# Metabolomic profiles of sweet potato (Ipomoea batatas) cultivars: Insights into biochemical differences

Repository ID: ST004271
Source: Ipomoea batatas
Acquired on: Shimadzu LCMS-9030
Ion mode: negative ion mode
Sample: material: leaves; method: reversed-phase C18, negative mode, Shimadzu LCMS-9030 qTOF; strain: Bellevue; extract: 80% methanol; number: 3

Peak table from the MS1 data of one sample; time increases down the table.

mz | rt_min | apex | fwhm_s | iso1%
740.3633 | 6.36 | 1.2e3 | 6 | -
724.6472 | 6.36 | 1.0e3 | 4 | -
718.1804 | 6.36 | 9.4e2 | 5 | -
723.3219 | 6.36 | 3.5e3 | 7 | -
723.4801 | 6.36 | 2.4e3 | 12 | 73
724.2942 | 6.36 | 1.9e3 | 13 | -
676.4950 | 6.36 | 1.8e3 | 1 | -
721.7712 | 6.36 | 1.3e3 | 16 | -
712.4721 | 6.36 | 1.3e3 | 2 | -
677.2190 | 6.36 | 1.1e3 | 2 | -
443.1417 | 6.37 | 3.2e3 | 7 | -
676.5492 | 6.37 | 1.5e3 | 1 | -
721.8347 | 6.37 | 2.9e3 | 4 | -
723.5726 | 6.37 | 2.1e3 | 15 | -
724.8049 | 6.37 | 1.3e3 | 3 | -
722.9066 | 6.37 | 2.6e3 | 5 | -
724.5234 | 6.37 | 1.8e3 | 2 | -
723.5091 | 6.38 | 2.5e3 | 4 | -
723.7631 | 6.38 | 1.5e3 | 2 | -
725.3248 | 6.38 | 1.0e3 | 5 | -
711.4865 | 6.38 | 3.6e3 | 2 | -
725.5364 | 6.38 | 1.5e3 | 3 | -
712.4803 | 6.38 | 1.3e3 | 3 | -
712.5122 | 6.38 | 1.2e3 | 2 | -
277.1496 | 6.38 | 1.1e3 | 3 | -
675.4930 | 6.38 | 2.0e3 | 4 | -
713.4940 | 6.38 | 1.5e3 | 2 | -
675.6151 | 6.38 | 1.5e3 | 2 | -
721.2458 | 6.38 | 1.2e3 | 5 | -
723.5390 | 6.39 | 2.6e3 | 7 | -
724.2022 | 6.39 | 1.8e3 | 13 | -
675.2035 | 6.39 | 1.4e3 | 3 | -
723.7388 | 6.40 | 2.6e3 | 6 | -
676.5111 | 6.40 | 2.0e3 | 4 | -
775.3455 | 6.40 | 1.2e3 | 16 | -
778.2890 | 6.40 | 1.5e3 | 17 | -
676.2486 | 6.40 | 1.2e3 | 2 | -
809.4432 | 6.40 | 1.1e3 | 2 | -
445.2607 | 6.40 | 1.0e3 | 8 | -
721.8569 | 6.41 | 2.0e3 | 1 | -
675.2160 | 6.41 | 1.3e3 | 2 | -
725.2060 | 6.41 | 1.7e3 | 7 | 45
807.4919 | 6.41 | 2.5e3 | 3 | 43
808.4669 | 6.41 | 2.5e3 | 2 | -
805.1701 | 6.41 | 1.8e3 | 4 | 72
736.2421 | 6.42 | 2.5e3 | 6 | 26
712.4938 | 6.42 | 1.4e3 | 3 | 66
701.2845 | 6.42 | 2.7e3 | 9 | 61
822.1873 | 6.42 | 2.6e3 | 5 | 37
529.2931 | 6.43 | 2.0e3 | 6 | -
779.2837 | 6.43 | 1.4e3 | 19 | -
721.8722 | 6.43 | 1.3e3 | 1 | -
833.1642 | 6.44 | 1.0e3 | 3 | 82
722.1724 | 6.44 | 1.8e3 | 2 | -
723.6600 | 6.44 | 1.2e3 | 2 | -
721.7346 | 6.44 | 1.2e3 | 1 | -
722.8278 | 6.44 | 1.7e3 | 2 | -
551.2564 | 6.44 | 1.2e3 | 2 | -
722.2500 | 6.45 | 1.2e3 | 3 | -
722.6389 | 6.45 | 2.4e3 | 3 | -
301.1660 | 6.45 | 1.5e3 | 3 | -
722.3230 | 6.45 | 1.1e3 | 2 | -
559.4274 | 6.45 | 1.1e3 | 1 | -
627.2141 | 6.45 | 1.1e3 | 5 | -
337.1428 | 6.46 | 1.8e3 | 3 | 30
722.6679 | 6.46 | 1.4e3 | 2 | -
591.2589 | 6.46 | 1.3e3 | 7 | -
405.2765 | 6.46 | 1.7e3 | 6 | -
723.3189 | 6.47 | 9.1e2 | 2 | -
560.8787 | 6.47 | 3.9e3 | 1 | -
277.1554 | 6.48 | 2.3e3 | 2 | -
561.7267 | 6.48 | 1.2e3 | 5 | -
686.2930 | 6.48 | 2.1e3 | 7 | -
550.4123 | 6.48 | 1.2e3 | 2 | -
513.4323 | 6.48 | 1.1e3 | 3 | -
559.7437 | 6.48 | 1.7e3 | 2 | -
561.9240 | 6.48 | 1.5e3 | 6 | -
549.4045 | 6.48 | 1.3e3 | 2 | -
562.5356 | 6.48 | 1.1e3 | 3 | -
687.3389 | 6.48 | 9.2e2 | 7 | -
561.4036 | 6.49 | 1.7e3 | 5 | -
603.3400 | 6.49 | 2.4e3 | 14 | -
560.6129 | 6.49 | 2.1e3 | 5 | -
721.5103 | 6.49 | 1.9e3 | 2 | -
561.8972 | 6.49 | 1.8e3 | 5 | 53
561.5513 | 6.49 | 1.6e3 | 6 | -
560.3986 | 6.49 | 1.2e3 | 6 | -
559.9294 | 6.49 | 3.9e3 | 5 | -
559.7813 | 6.49 | 3.5e3 | 4 | -
559.8764 | 6.49 | 3.3e3 | 3 | -
560.0581 | 6.49 | 3.2e3 | 5 | 88
560.1945 | 6.49 | 3.2e3 | 5 | 52
560.0045 | 6.49 | 3.0e3 | 6 | -
560.2250 | 6.49 | 2.8e3 | 5 | 103
561.0359 | 6.49 | 2.5e3 | 7 | -
722.5036 | 6.49 | 1.9e3 | 1 | -
560.1664 | 6.50 | 3.3e3 | 5 | 88
562.0089 | 6.50 | 1.5e3 | 2 | -
513.4488 | 6.50 | 9.3e2 | 3 | -
559.6935 | 6.50 | 3.1e3 | 5 | 154
611.2394 | 6.50 | 9.8e2 | 5 | -
560.2790 | 6.50 | 3.4e3 | 3 | -
561.1067 | 6.50 | 2.6e3 | 4 | -
721.5016 | 6.50 | 1.8e3 | 3 | -
561.9478 | 6.50 | 1.8e3 | 5 | 52
559.7248 | 6.51 | 3.2e3 | 4 | -
561.0692 | 6.51 | 3.2e3 | 6 | -
560.2471 | 6.51 | 3.0e3 | 4 | 90
549.4362 | 6.51 | 2.9e3 | 3 | -
779.4658 | 6.51 | 2.0e3 | 5 | -
562.0064 | 6.51 | 1.8e3 | 6 | 51
562.5007 | 6.51 | 1.6e3 | 6 | -
550.4063 | 6.51 | 1.4e3 | 3 | -
406.2607 | 6.51 | 3.8e3 | 6 | 29
560.1130 | 6.51 | 3.8e3 | 4 | -
560.6425 | 6.51 | 2.2e3 | 5 | 142
561.8458 | 6.51 | 1.8e3 | 5 | -
561.8132 | 6.51 | 1.4e3 | 6 | -
561.4281 | 6.52 | 2.9e3 | 5 | -
562.0682 | 6.52 | 2.0e3 | 4 | -
722.5212 | 6.52 | 1.3e3 | 2 | -
561.4835 | 6.52 | 2.3e3 | 6 | -
559.7444 | 6.53 | 2.1e3 | 2 | -
563.2549 | 6.53 | 2.3e3 | 15 | -
503.2956 | 6.53 | 1.6e3 | 6 | -
559.6640 | 6.53 | 2.3e3 | 2 | -
564.3235 | 6.53 | 1.6e3 | 4 | -
781.3328 | 6.53 | 9.3e2 | 2 | -
554.2916 | 6.53 | 9.2e2 | 4 | -
266.1516 | 6.54 | 1.4e3 | 5 | -
724.5520 | 6.54 | 2.1e3 | 1 | -
560.4223 | 6.54 | 1.9e3 | 6 | -
560.0222 | 6.54 | 1.3e3 | 3 | -
737.2258 | 6.55 | 3.0e3 | 7 | 55
678.2069 | 6.55 | 9.9e2 | 3 | -
679.3832 | 6.55 | 1.8e3 | 6 | -
725.0251 | 6.55 | 1.1e3 | 1 | -
560.1263 | 6.55 | 1.3e3 | 2 | -
690.2359 | 6.55 | 1.2e3 | 6 | -
559.9702 | 6.55 | 9.0e2 | 4 | -
811.3323 | 6.56 | 1.8e3 | 5 | 26
724.1203 | 6.56 | 1.1e3 | 2 | 73
677.2047 | 6.56 | 1.1e3 | 7 | -
725.5482 | 6.56 | 9.4e2 | 3 | -
740.3724 | 6.56 | 1.2e3 | 5 | -
724.2719 | 6.56 | 9.1e2 | 2 | -
775.3538 | 6.56 | 3.7e3 | 6 | 41
726.3916 | 6.56 | 3.3e3 | 5 | -
773.3735 | 6.56 | 1.9e3 | 5 | -
725.0337 | 6.56 | 1.2e3 | 1 | -
796.3160 | 6.57 | 3.2e3 | 5 | 45
792.3742 | 6.57 | 2.7e3 | 5 | -
277.1553 | 6.57 | 1.4e3 | 2 | -
781.3405 | 6.57 | 1.2e3 | 4 | -
535.3134 | 6.57 | 2.5e3 | 4 | 38
297.2438 | 6.57 | 2.3e3 | 3 | -
724.5168 | 6.57 | 1.8e3 | 3 | -
627.2137 | 6.57 | 1.1e3 | 4 | 49
551.4236 | 6.57 | 1.1e3 | 2 | -
724.2257 | 6.57 | 9.8e2 | 2 | -
364.2502 | 6.58 | 2.5e3 | 6 | 32
630.3044 | 6.58 | 1.1e3 | 8 | -
779.3022 | 6.58 | 1.8e3 | 4 | -
634.2477 | 6.58 | 1.3e3 | 10 | -
542.2513 | 6.58 | 1.2e3 | 6 | -
559.6444 | 6.59 | 1.9e3 | 4 | -
549.4222 | 6.59 | 2.7e3 | 1 | -
560.4231 | 6.59 | 2.3e3 | 6 | -
723.5121 | 6.59 | 1.8e3 | 3 | -
561.4131 | 6.59 | 1.7e3 | 2 | -
562.4630 | 6.60 | 2.1e3 | 14 | -
561.5831 | 6.60 | 1.8e3 | 5 | -
513.4465 | 6.60 | 1.1e3 | 3 | -
721.5212 | 6.60 | 1.1e3 | 1 | -
723.9411 | 6.60 | 9.9e2 | 3 | -
563.4851 | 6.60 | 9.6e2 | 6 | -
727.3921 | 6.60 | 9.1e2 | 3 | -
724.2124 | 6.60 | 9.3e2 | 2 | -
564.3301 | 6.60 | 1.1e3 | 5 | -
591.2594 | 6.60 | 9.7e2 | 10 | -
559.9834 | 6.61 | 3.8e3 | 5 | -
560.8718 | 6.61 | 2.8e3 | 3 | -
723.5296 | 6.61 | 3.2e3 | 2 | -
559.7813 | 6.61 | 3.2e3 | 5 | -
560.2474 | 6.61 | 3.0e3 | 5 | 101
560.5023 | 6.61 | 2.9e3 | 5 | -
562.5504 | 6.61 | 1.3e3 | 1 | 70
551.3865 | 6.61 | 9.6e2 | 2 | -
559.6211 | 6.61 | 3.9e3 | 6 | 109
631.2442 | 6.61 | 3.9e3 | 7 | -
560.8099 | 6.61 | 2.5e3 | 7 | -
560.6422 | 6.61 | 2.5e3 | 5 | -
560.7543 | 6.61 | 2.4e3 | 6 | -
253.0933 | 6.61 | 1.2e3 | 6 | -
625.2992 | 6.61 | 1.1e3 | 7 | -
559.8760 | 6.62 | 3.3e3 | 3 | -
559.7249 | 6.62 | 2.4e3 | 6 | -
560.3979 | 6.62 | 1.5e3 | 4 | -
611.2401 | 6.62 | 1.3e3 | 6 | -
550.4112 | 6.62 | 1.3e3 | 2 | -
117.9281 | 6.62 | 1.2e3 | 10 | -
540.2380 | 6.62 | 1.0e3 | 6 | -
559.6934 | 6.62 | 3.7e3 | 5 | 87
559.9293 | 6.62 | 3.3e3 | 6 | -
560.9516 | 6.62 | 3.3e3 | 6 | -
560.0845 | 6.62 | 3.1e3 | 7 | 100
562.0076 | 6.62 | 1.5e3 | 7 | -
551.4355 | 6.62 | 1.4e3 | 2 | -
562.9518 | 6.62 | 1.2e3 | 5 | -
560.5291 | 6.63 | 3.1e3 | 6 | -
277.1575 | 6.63 | 2.4e3 | 5 | -
562.5396 | 6.63 | 1.5e3 | 4 | -
561.7805 | 6.63 | 1.1e3 | 5 | 124
562.9119 | 6.63 | 9.7e2 | 5 | -
560.2788 | 6.63 | 3.4e3 | 4 | -
559.5286 | 6.63 | 3.0e3 | 13 | -
560.5573 | 6.63 | 2.9e3 | 5 | 108
100.9331 | 6.63 | 2.6e3 | 16 | -
627.3008 | 6.63 | 1.8e3 | 6 | -
249.1499 | 6.63 | 1.4e3 | 6 | -
554.2878 | 6.63 | 9.1e2 | 10 | -
560.8410 | 6.63 | 3.9e3 | 6 | -
561.9769 | 6.63 | 1.7e3 | 6 | -
632.2469 | 6.63 | 1.6e3 | 5 | -
562.4283 | 6.63 | 1.6e3 | 14 | -
561.8734 | 6.63 | 1.2e3 | 5 | -
643.2647 | 6.63 | 1.1e3 | 8 | -
278.2209 | 6.64 | 2.4e3 | 7 | -
560.1393 | 6.64 | 2.3e3 | 2 | -
724.5234 | 6.64 | 1.5e3 | 1 | -
560.6934 | 6.64 | 1.5e3 | 6 | -
610.3094 | 6.64 | 3.7e3 | 6 | -
562.0684 | 6.64 | 1.3e3 | 6 | -
596.2313 | 6.64 | 1.3e3 | 14 | -
566.3326 | 6.64 | 1.1e3 | 6 | -
560.8723 | 6.64 | 2.6e3 | 2 | -
560.7815 | 6.64 | 2.2e3 | 6 | -
551.4044 | 6.64 | 1.7e3 | 4 | -
560.7232 | 6.65 | 3.0e3 | 5 | -
561.1071 | 6.65 | 2.5e3 | 5 | -
559.7436 | 6.65 | 1.6e3 | 3 | -
550.3910 | 6.65 | 1.1e3 | 2 | -
562.0373 | 6.65 | 1.5e3 | 5 | -
723.6593 | 6.65 | 1.2e3 | 2 | -
562.1427 | 6.65 | 9.4e2 | 5 | -
596.3464 | 6.66 | 9.7e2 | 8 | -
559.9524 | 6.67 | 1.9e3 | 2 | -
561.5161 | 6.67 | 1.2e3 | 2 | -
781.3411 | 6.67 | 1.2e3 | 4 | -
527.2551 | 6.67 | 1.2e3 | 7 | -
559.5592 | 6.68 | 2.1e3 | 1 | -
723.5660 | 6.68 | 1.9e3 | 5 | -
564.3224 | 6.68 | 1.3e3 | 3 | -
723.7303 | 6.68 | 1.1e3 | 2 | -
793.3102 | 6.68 | 9.5e2 | 2 | -
578.3799 | 6.68 | 1.8e3 | 1 | -
773.3742 | 6.68 | 1.5e3 | 4 | -
561.2004 | 6.68 | 1.4e3 | 1 | -
723.5102 | 6.68 | 1.3e3 | 6 | -
723.5229 | 6.69 | 1.8e3 | 2 | -
578.5492 | 6.69 | 1.3e3 | 1 | -
560.0229 | 6.69 | 1.2e3 | 1 | -
578.1448 | 6.69 | 3.9e3 | 1 | -
648.2623 | 6.69 | 1.2e3 | 6 | -
560.2626 | 6.69 | 1.9e3 | 1 | -
560.1736 | 6.69 | 1.4e3 | 2 | -
635.2292 | 6.70 | 1.8e3 | 22 | -
578.0968 | 6.70 | 1.7e3 | 2 | -
560.4606 | 6.70 | 3.1e3 | 1 | -
539.2548 | 6.70 | 1.5e3 | 9 | -
637.2262 | 6.70 | 9.3e2 | 4 | -
579.8732 | 6.71 | 2.2e3 | 1 | -
560.5745 | 6.71 | 1.1e3 | 2 | -
577.7087 | 6.71 | 1.8e3 | 2 | -
559.4277 | 6.71 | 1.0e3 | 1 | -
575.2201 | 6.72 | 1.3e3 | 2 | -
597.2882 | 6.72 | 9.2e2 | 9 | -
574.7371 | 6.73 | 9.8e2 | 1 | -
579.9415 | 6.73 | 2.7e3 | 15 | -
580.0317 | 6.73 | 2.6e3 | 16 | -
593.4042 | 6.73 | 2.0e3 | 2 | -
574.2653 | 6.73 | 1.3e3 | 2 | -
576.8987 | 6.73 | 9.3e2 | 2 | -
477.2826 | 6.73 | 1.3e3 | 5 | -
574.5741 | 6.73 | 1.3e3 | 2 | -
630.2310 | 6.73 | 1.2e3 | 5 | -
575.4668 | 6.74 | 1.1e3 | 2 | -
298.1566 | 6.74 | 9.5e2 | 11 | -
578.7619 | 6.74 | 3.5e3 | 15 | -
580.4755 | 6.74 | 2.1e3 | 17 | -
574.7501 | 6.74 | 1.4e3 | 3 | -
576.0284 | 6.74 | 1.3e3 | 3 | -
579.7400 | 6.74 | 1.3e3 | 15 | -
785.3294 | 6.74 | 9.6e2 | 5 | -
574.5084 | 6.74 | 9.6e2 | 1 | -
689.3535 | 6.74 | 9.5e2 | 6 | -
581.6204 | 6.74 | 9.2e2 | 13 | -
576.6412 | 6.74 | 1.4e3 | 2 | -
574.9562 | 6.74 | 9.8e2 | 2 | -
580.3645 | 6.75 | 2.0e3 | 8 | -
575.3037 | 6.75 | 1.1e3 | 1 | -
576.5784 | 6.75 | 1.0e3 | 2 | -
580.0034 | 6.75 | 2.6e3 | 14 | -
581.0313 | 6.75 | 1.5e3 | 9 | -
580.1998 | 6.75 | 1.5e3 | 9 | -
575.8619 | 6.75 | 1.3e3 | 2 | 92
574.9782 | 6.75 | 1.3e3 | 6 | -
575.9155 | 6.75 | 1.2e3 | 2 | -
297.1533 | 6.76 | 3.9e3 | 9 | -
593.4236 | 6.76 | 3.1e3 | 3 | 44
574.5515 | 6.76 | 1.6e3 | 1 | 85
576.9284 | 6.76 | 1.3e3 | 3 | -
575.6269 | 6.76 | 9.0e2 | 3 | -
579.9728 | 6.76 | 2.9e3 | 15 | -
629.2287 | 6.76 | 2.3e3 | 6 | -
581.0613 | 6.76 | 1.6e3 | 14 | -
581.0933 | 6.76 | 1.1e3 | 17 | -
579.5955 | 6.76 | 1.1e3 | 6 | -
581.4778 | 6.76 | 1.1e3 | 12 | 58
594.8497 | 6.76 | 9.0e2 | 4 | -
580.4338 | 6.76 | 3.0e3 | 16 | -
579.7713 | 6.76 | 1.8e3 | 14 | 41
701.3879 | 6.76 | 1.3e3 | 6 | -
574.2311 | 6.76 | 1.1e3 | 3 | -
581.5526 | 6.76 | 1.1e3 | 15 | -
579.2162 | 6.77 | 3.2e3 | 5 | -
576.8145 | 6.77 | 1.4e3 | 2 | -
576.2117 | 6.77 | 1.2e3 | 3 | -
576.2774 | 6.77 | 9.2e2 | 2 | -
579.8953 | 6.77 | 3.4e3 | 2 | -
580.5119 | 6.77 | 1.8e3 | 16 | 59
572.8788 | 6.77 | 1.2e3 | 2 | -
675.2001 | 6.77 | 9.8e2 | 5 | -
593.8837 | 6.77 | 9.6e2 | 1 | -
581.4462 | 6.77 | 9.1e2 | 15 | -
579.1854 | 6.77 | 3.5e3 | 10 | -
579.5426 | 6.77 | 2.4e3 | 16 | -
580.5479 | 6.77 | 1.6e3 | 16 | -
575.0305 | 6.77 | 1.4e3 | 2 | -
695.2031 | 6.77 | 1.4e3 | 8 | -
576.5254 | 6.77 | 1.3e3 | 2 | -
575.1026 | 6.77 | 1.2e3 | 2 | -
582.0726 | 6.77 | 1.1e3 | 6 | -
582.8217 | 6.77 | 9.0e2 | 2 | -
576.8720 | 6.78 | 9.1e2 | 1 | -
579.4751 | 6.78 | 3.0e3 | 15 | -
574.4662 | 6.78 | 1.7e3 | 5 | -
576.9062 | 6.78 | 1.7e3 | 1 | -
579.7060 | 6.78 | 1.5e3 | 15 | -
581.9762 | 6.78 | 1.1e3 | 5 | 47
581.5883 | 6.78 | 9.8e2 | 15 | 55
579.4428 | 6.79 | 3.6e3 | 15 | -
580.8114 | 6.79 | 1.6e3 | 4 | -
576.2512 | 6.79 | 1.5e3 | 2 | 65
681.1934 | 6.79 | 1.1e3 | 19 | -
581.1235 | 6.79 | 9.9e2 | 14 | -
578.8511 | 6.79 | 3.9e3 | 4 | -
694.2022 | 6.79 | 3.1e3 | 6 | -
573.2610 | 6.79 | 1.0e3 | 4 | -
582.0398 | 6.79 | 1.0e3 | 13 | -
572.7444 | 6.79 | 9.7e2 | 2 | -
574.9585 | 6.79 | 1.3e3 | 2 | -
576.2205 | 6.79 | 1.3e3 | 2 | 66
574.7569 | 6.79 | 1.2e3 | 2 | -
579.6756 | 6.79 | 1.0e3 | 7 | -
582.0071 | 6.79 | 9.8e2 | 17 | -
576.4751 | 6.79 | 9.5e2 | 2 | -
579.9102 | 6.80 | 3.9e3 | 12 | -
593.8108 | 6.80 | 1.1e3 | 2 | -
574.8321 | 6.80 | 1.1e3 | 3 | -
575.0796 | 6.80 | 1.0e3 | 1 | -
579.5757 | 6.80 | 2.2e3 | 13 | -
580.5831 | 6.80 | 2.0e3 | 2 | -
575.5223 | 6.80 | 1.0e3 | 3 | -
580.9277 | 6.80 | 1.7e3 | 9 | -
576.9340 | 6.80 | 1.5e3 | 1 | -
579.3589 | 6.81 | 2.4e3 | 12 | -
576.9729 | 6.81 | 2.1e3 | 5 | -
580.6319 | 6.81 | 1.1e3 | 5 | -
576.9986 | 6.81 | 2.4e3 | 2 | -
581.0037 | 6.81 | 1.7e3 | 15 | -
578.6471 | 6.82 | 3.0e3 | 10 | -
596.2838 | 6.82 | 1.8e3 | 11 | -
575.0156 | 6.82 | 1.7e3 | 1 | -
575.3749 | 6.82 | 1.3e3 | 2 | -
718.1944 | 6.82 | 1.3e3 | 19 | -
580.8436 | 6.82 | 1.1e3 | 8 | -
553.2981 | 6.82 | 2.3e3 | 2 | 32
580.8943 | 6.82 | 1.8e3 | 16 | -
594.3888 | 6.82 | 1.4e3 | 1 | -
576.1597 | 6.82 | 1.4e3 | 1 | -
136.8913 | 6.82 | 9.1e2 | 5 | -
661.2620 | 6.83 | 2.7e3 | 11 | 42
561.4754 | 6.83 | 1.7e3 | 1 | -
615.2485 | 6.83 | 1.1e3 | 5 | -
576.3282 | 6.83 | 1.1e3 | 2 | -
565.2702 | 6.84 | 1.5e3 | 8 | 43
574.1984 | 6.84 | 9.7e2 | 1 | -
461.2322 | 6.84 | 9.6e2 | 9 | -
713.2447 | 6.84 | 2.6e3 | 22 | 37
